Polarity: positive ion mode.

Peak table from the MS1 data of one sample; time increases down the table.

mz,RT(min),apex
88.112,0.38,3.1e5
130.159,0.72,4.4e5
102.128,1.00,3.9e5
182.190,1.03,9.2e4
130.159,1.16,2.5e5
887.562,1.44,4.8e5
577.518,1.44,2.2e5
885.546,1.44,2.1e5
605.550,1.44,1.8e5
84.506,1.44,1.4e5
884.542,1.44,1.3e5
603.534,1.44,1.2e5
604.537,1.44,1.1e5
885.365,1.46,4.5e5
836.543,1.46,4.3e5
812.544,1.46,4.1e5
886.403,1.46,4.1e5
902.574,1.46,4.0e5
788.542,1.46,4.0e5
778.572,1.46,3.5e5
762.527,1.46,3.3e5
840.573,1.46,3.0e5
776.554,1.46,2.2e5
814.558,1.46,2.2e5
884.612,1.46,2.1e5
625.518,1.46,2.0e5
886.554,1.46,1.9e5
721.505,1.46,1.5e5
892.676,1.46,1.4e5
943.419,1.46,1.3e5
339.289,1.46,1.1e5
864.574,1.46,1.1e5
930.606,1.46,1.0e5
927.425,1.46,9.6e4
100.509,1.46,8.5e4
87.839,1.46,7.8e4
928.590,1.46,7.8e4
818.604,1.49,4.4e5
654.331,1.49,4.3e5
717.561,1.49,3.9e5
824.650,1.49,3.8e5
663.453,1.49,3.7e5
680.478,1.49,3.5e5
740.521,1.49,3.2e5
880.586,1.49,3.1e5
742.536,1.49,3.1e5
538.520,1.49,3.1e5
87.397,1.49,3.0e5
554.175,1.49,2.8e5
824.614,1.49,2.8e5
805.555,1.49,2.7e5
628.193,1.49,2.7e5
748.524,1.49,2.6e5
882.601,1.49,2.4e5
190.050,1.49,2.3e5
820.582,1.49,2.1e5
88.288,1.49,2.1e5
823.602,1.49,2.1e5
702.211,1.49,1.9e5
89.840,1.49,1.9e5
526.362,1.49,1.9e5
92.732,1.49,1.8e5
84.618,1.49,1.7e5
90.289,1.49,1.6e5
85.394,1.49,1.6e5
738.541,1.49,1.6e5
886.627,1.49,1.5e5
480.156,1.49,1.4e5
520.509,1.49,1.4e5
728.555,1.49,1.3e5
722.509,1.49,1.3e5
84.283,1.49,1.2e5
86.950,1.49,1.2e5
674.286,1.49,1.2e5
876.557,1.49,1.2e5
714.541,1.49,1.1e5
92.844,1.49,1.1e5
83.616,1.49,8.6e4
95.175,1.49,8.1e4
85.505,1.49,8.1e4
87.621,1.49,7.7e4
386.276,1.49,7.1e4
758.220,1.49,6.8e4
89.953,1.51,4.0e5
90.177,1.51,3.9e5
351.243,1.51,3.0e5
755.539,1.51,2.7e5
842.660,1.51,2.2e5
85.398,1.51,2.2e5
92.508,1.51,2.2e5
878.567,1.51,1.8e5
778.535,1.51,1.8e5
441.787,1.51,1.8e5
888.645,1.51,1.5e5
88.624,1.51,1.3e5
371.100,1.51,1.3e5
890.661,1.51,1.2e5
81.618,1.51,1.2e5
92.620,1.51,1.2e5
90.401,1.51,1.1e5
818.568,1.51,1.1e5
83.066,1.51,1.1e5
209.153,1.51,1.1e5
89.729,1.51,1.1e5
85.170,1.51,7.6e4
93.068,1.51,7.5e4
190.144,1.51,7.5e4
82.727,1.51,7.2e4
92.396,1.51,6.7e4
864.645,1.54,3.7e5
87.734,1.54,3.2e5
716.521,1.54,3.1e5
760.511,1.54,2.9e5
87.062,1.54,2.8e5
720.550,1.54,2.6e5
88.512,1.54,2.5e5
84.731,1.54,2.2e5
731.605,1.54,2.0e5
90.290,1.54,1.7e5
760.524,1.54,1.7e5
92.732,1.54,1.7e5
810.679,1.54,1.6e5
92.956,1.54,1.5e5
846.597,1.54,1.3e5
92.284,1.54,1.2e5
764.557,1.54,9.9e4
90.513,1.54,9.3e4
752.520,1.54,9.1e4
88.064,1.54,8.7e4
82.731,1.54,8.1e4
79.952,1.54,7.3e4
630.192,1.54,7.2e4
87.846,1.54,7.2e4
71.085,1.54,5.6e4
798.597,1.56,4.3e5
81.505,1.56,4.2e5
822.599,1.56,3.9e5
782.600,1.56,3.8e5
87.175,1.56,3.6e5
678.505,1.56,3.3e5
78.174,1.56,3.2e5
84.396,1.56,3.2e5
300.198,1.56,3.0e5
742.573,1.56,2.8e5
690.541,1.56,2.6e5
82.955,1.56,2.3e5
466.175,1.56,1.7e5
828.552,1.56,1.7e5
79.840,1.56,1.6e5
78.503,1.56,1.6e5
740.557,1.56,1.6e5
741.525,1.56,1.6e5
82.951,1.56,1.6e5
728.521,1.56,1.5e5
336.326,1.56,1.4e5
637.304,1.56,1.3e5
526.863,1.56,1.3e5
826.628,1.56,1.3e5
78.285,1.56,1.2e5
271.525,1.56,1.2e5
81.170,1.56,1.2e5
409.280,1.56,1.1e5
765.524,1.56,1.0e5
81.617,1.56,1.0e5
71.085,1.56,9.7e4
826.664,1.56,9.5e4
826.593,1.56,9.4e4
167.034,1.56,9.3e4
85.842,1.56,9.1e4
86.065,1.56,8.9e4
738.506,1.56,8.8e4
86.727,1.56,8.5e4
676.452,1.56,8.2e4
78.614,1.56,8.0e4
84.060,1.56,7.1e4
536.503,1.56,7.1e4
756.585,1.56,6.6e4
675.542,1.59,3.7e5
380.330,1.59,3.5e5
125.000,1.59,2.5e5
776.578,1.59,2.3e5
811.667,1.59,2.2e5
726.537,1.59,1.8e5
841.647,1.59,1.8e5
352.320,1.59,1.8e5
179.126,1.59,1.8e5
457.304,1.59,1.7e5
392.254,1.59,1.7e5
184.069,1.59,1.7e5
312.325,1.59,1.4e5
460.203,1.59,1.3e5
743.541,1.59,1.3e5
650.439,1.59,1.1e5
369.351,1.59,1.0e5
717.590,1.59,9.3e4
159.065,1.59,7.9e4
94.951,1.59,7.6e4
83.062,1.59,6.7e4
530.287,1.62,2.3e5
275.112,1.62,2.0e5
